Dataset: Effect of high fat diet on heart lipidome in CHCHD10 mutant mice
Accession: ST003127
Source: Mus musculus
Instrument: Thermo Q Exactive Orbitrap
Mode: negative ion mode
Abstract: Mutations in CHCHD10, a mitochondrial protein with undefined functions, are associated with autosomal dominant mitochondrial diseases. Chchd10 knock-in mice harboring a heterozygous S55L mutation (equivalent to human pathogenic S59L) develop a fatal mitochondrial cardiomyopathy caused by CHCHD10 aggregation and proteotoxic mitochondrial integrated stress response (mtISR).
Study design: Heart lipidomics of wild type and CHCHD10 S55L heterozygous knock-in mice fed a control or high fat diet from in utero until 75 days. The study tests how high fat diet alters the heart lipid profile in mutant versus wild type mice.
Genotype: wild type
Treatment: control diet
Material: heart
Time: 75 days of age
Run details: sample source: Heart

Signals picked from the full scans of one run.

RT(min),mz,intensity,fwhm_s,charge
21.34,922.6958,8.7e4,11,1
21.34,717.6009,8.6e4,8,1
21.34,726.6287,6.0e4,9,1
21.36,634.8823,3.0e5,22,-
21.36,874.5968,1.5e5,11,1
21.36,265.1483,1.5e5,13,-
21.36,893.6684,1.1e5,10,1
21.36,254.0648,7.6e4,39,-
21.36,898.5986,7.2e4,10,1
21.36,271.0550,7.0e4,32,-
21.36,891.5875,6.0e4,13,1
21.38,820.6467,5.0e5,10,1
21.38,769.3536,1.3e5,6,1
21.38,627.5330,1.2e5,8,-
21.38,682.5294,1.1e5,7,1
21.38,610.5419,1.1e5,10,1
21.40,655.5092,1.5e5,6,1
21.40,962.6888,1.2e5,11,1
21.40,600.8973,7.6e4,21,-
21.40,601.8966,7.1e4,26,-
21.40,795.4139,6.8e4,7,1
21.40,393.1722,6.5e4,83,-
21.40,754.3583,6.3e4,11,-
21.42,780.3743,1.5e5,9,1
21.42,794.4144,5.7e4,8,-
21.42,784.3686,5.6e4,7,-
21.46,1139.7527,2.1e5,9,1
21.46,379.1565,6.9e4,82,-
21.46,1161.7353,5.7e4,12,1
21.48,898.6909,7.2e4,9,1
21.50,808.6211,3.9e5,18,1
21.50,1217.7984,1.7e5,25,1
21.50,900.6085,6.0e4,11,-
21.52,832.6218,4.2e5,9,-
21.52,717.4329,1.9e5,9,1
21.52,779.6520,1.7e5,9,1
21.52,904.7448,8.6e4,8,1
21.52,1031.7329,7.6e4,7,-
21.52,1035.7296,6.8e4,6,1
21.54,592.5661,6.6e5,8,1
21.54,1018.7425,4.4e5,8,1
21.54,1192.7867,3.2e5,22,1
21.54,752.5512,2.7e5,11,1
21.54,836.6169,1.6e5,9,1
21.54,737.4906,1.4e5,9,1
21.54,786.6030,1.2e5,11,1
21.54,644.5970,1.1e5,9,1
21.54,670.6001,1.0e5,12,1
21.54,753.4098,9.8e4,9,1
21.54,1086.7279,7.5e4,8,1
21.54,727.4617,7.0e4,8,1
21.54,757.6243,6.2e4,8,1
21.56,1000.7369,1.8e5,7,1
21.56,755.4073,1.1e5,9,1
21.56,918.7608,7.7e4,9,1
21.56,932.7750,5.9e4,9,1
21.58,687.5876,8.8e4,24,-
21.60,1465.9697,5.2e5,827,1
21.60,888.6710,4.4e5,14,1
21.60,1026.7539,2.4e5,9,1
21.60,798.5640,1.6e5,7,1
21.60,841.5711,1.3e5,8,1
21.60,622.5787,1.2e5,11,-
21.60,743.4477,1.2e5,9,1
21.60,815.5542,8.7e4,7,-
21.60,905.6606,8.3e4,9,1
21.62,885.7075,3.2e5,11,1
21.62,938.6867,1.6e5,9,1
21.62,824.5805,1.5e5,9,1
21.62,720.3711,9.6e4,7,1
21.62,1075.7205,6.3e4,12,-
21.64,618.5816,3.2e5,9,1
21.64,1033.7485,2.7e5,13,1
21.64,686.5769,1.6e5,9,-
21.64,848.6953,1.5e5,9,-
21.64,623.5749,1.5e5,9,1
21.64,910.6623,7.5e4,9,-
21.66,874.7001,2.0e5,8,1
21.66,1013.6605,1.4e5,14,-
21.66,763.5076,9.3e4,12,1
21.66,805.6701,8.8e4,11,1
21.66,784.6227,5.9e4,27,-
21.68,842.6739,5.4e5,9,1
21.68,911.6616,1.5e5,11,-
21.68,1004.6178,9.9e4,12,1
21.68,1057.6370,7.5e4,11,-
21.68,860.6267,7.0e4,9,-
21.68,703.5658,6.9e4,9,1
21.68,853.6706,6.0e4,9,1
21.70,995.6674,5.9e5,12,1
21.70,799.6645,4.6e5,11,1
21.70,749.5888,4.4e5,8,1
21.70,917.6510,3.4e5,12,1
21.70,874.6364,2.2e5,11,1
21.70,1063.6563,1.4e5,12,1
21.70,985.6379,1.2e5,14,1
21.70,989.6514,1.1e5,12,1
21.70,973.6736,6.2e4,11,-
21.70,1076.7730,6.1e4,9,1
21.72,758.6034,3.9e5,18,1
